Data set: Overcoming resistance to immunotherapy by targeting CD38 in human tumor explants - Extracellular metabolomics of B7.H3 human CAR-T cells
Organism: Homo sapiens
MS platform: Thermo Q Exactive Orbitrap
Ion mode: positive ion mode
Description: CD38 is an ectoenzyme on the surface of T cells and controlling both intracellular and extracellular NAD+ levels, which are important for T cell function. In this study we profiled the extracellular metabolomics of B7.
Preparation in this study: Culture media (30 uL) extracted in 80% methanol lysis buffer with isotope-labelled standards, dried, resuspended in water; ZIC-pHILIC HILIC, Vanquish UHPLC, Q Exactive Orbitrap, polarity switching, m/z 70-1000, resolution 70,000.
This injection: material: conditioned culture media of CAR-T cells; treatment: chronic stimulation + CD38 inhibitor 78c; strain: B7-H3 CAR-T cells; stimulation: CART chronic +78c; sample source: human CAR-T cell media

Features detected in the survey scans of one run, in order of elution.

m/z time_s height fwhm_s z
116.046 222 4.4e5 13 -
146.027 222 3.9e5 20 -
144.102 223 6.1e5 37 -
144.928 223 4.3e5 33 -
312.130 223 4.3e5 16 -
193.097 223 2.5e5 18 -
352.032 223 2.1e5 13 -
124.076 225 1.9e6 15 -
151.062 225 1.7e6 20 1
347.141 225 1.7e6 13 1
346.144 225 4.3e5 10 -
118.065 225 3.9e5 22 -
99.055 226 6.9e5 21 -
195.081 226 6.9e5 15 -
235.137 226 3.2e5 36 -
248.139 226 2.6e5 19 -
355.063 227 6.1e5 5 -
170.142 227 4.8e5 10 -
235.069 227 4.0e5 20 -
170.057 227 2.7e5 13 -
322.103 227 2.6e5 33 -
131.034 228 1.7e6 10 -
111.055 228 1.6e6 26 -
124.039 228 1.3e6 24 -
308.094 228 1.1e6 8 1
162.055 228 4.8e5 15 -
113.023 228 3.2e5 8 -
434.137 228 2.1e5 16 -
150.113 229 2.1e6 22 -
384.129 229 6.0e5 36 -
338.342 229 3.6e5 84 -
307.097 229 2.6e5 7 -
85.076 230 1.0e6 8 -
237.048 230 4.4e5 13 -
266.066 230 2.0e5 27 -
197.056 231 4.3e5 15 -
247.144 231 2.0e5 20 -
125.082 233 2.0e6 5 -
97.076 233 1.6e6 5 -
122.071 233 1.4e6 9 -
170.092 233 1.3e6 21 -
151.098 233 1.1e6 6 -
154.098 233 1.1e6 6 -
153.066 233 9.0e5 30 -
249.123 233 8.2e5 22 1
286.092 233 8.1e5 19 -
216.087 233 8.0e5 19 -
149.082 233 7.8e5 16 -
193.109 233 7.6e5 6 -
128.082 233 7.6e5 29 -
145.097 233 6.6e5 5 -
167.093 233 6.5e5 7 -
139.098 233 6.5e5 7 -
123.067 233 6.4e5 5 -
209.102 233 6.4e5 31 -
155.093 233 6.4e5 5 -
175.098 233 6.3e5 5 -
164.093 233 6.3e5 5 -
117.066 233 5.9e5 9 -
181.108 233 5.8e5 6 -
103.087 233 5.7e5 10 -
169.109 233 5.6e5 8 -
138.103 233 5.3e5 6 -
141.077 233 5.2e5 5 -
126.103 233 5.1e5 5 -
191.093 233 5.0e5 6 -
178.109 233 4.7e5 5 -
142.098 233 4.3e5 14 -
87.055 233 4.2e5 9 -
89.071 233 4.2e5 6 -
232.119 233 4.1e5 29 -
208.119 233 4.1e5 8 -
194.104 233 4.0e5 17 -
177.114 233 3.9e5 6 -
206.104 233 3.6e5 13 -
75.055 233 3.6e5 9 -
218.103 233 3.5e5 21 -
131.082 233 3.4e5 14 -
161.082 233 3.2e5 31 -
217.119 233 3.0e5 19 -
189.113 233 3.0e5 19 -
195.088 233 2.9e5 29 -
156.113 233 2.8e5 16 -
211.119 233 2.7e5 17 -
216.124 233 2.7e5 21 -
219.124 233 2.6e5 10 -
177.077 233 2.5e5 22 -
153.114 233 2.4e5 14 -
151.080 233 2.4e5 30 -
135.067 233 2.4e5 22 -
84.056 233 2.3e5 9 -
244.119 233 2.1e5 14 -
183.088 233 2.1e5 39 -
122.060 233 2.1e5 23 -
127.050 234 1.6e6 17 -
244.129 234 8.0e5 23 -
196.064 234 3.5e5 24 -
203.103 234 2.0e5 50 -
231.098 235 1.4e6 34 -
310.113 235 4.2e5 17 -
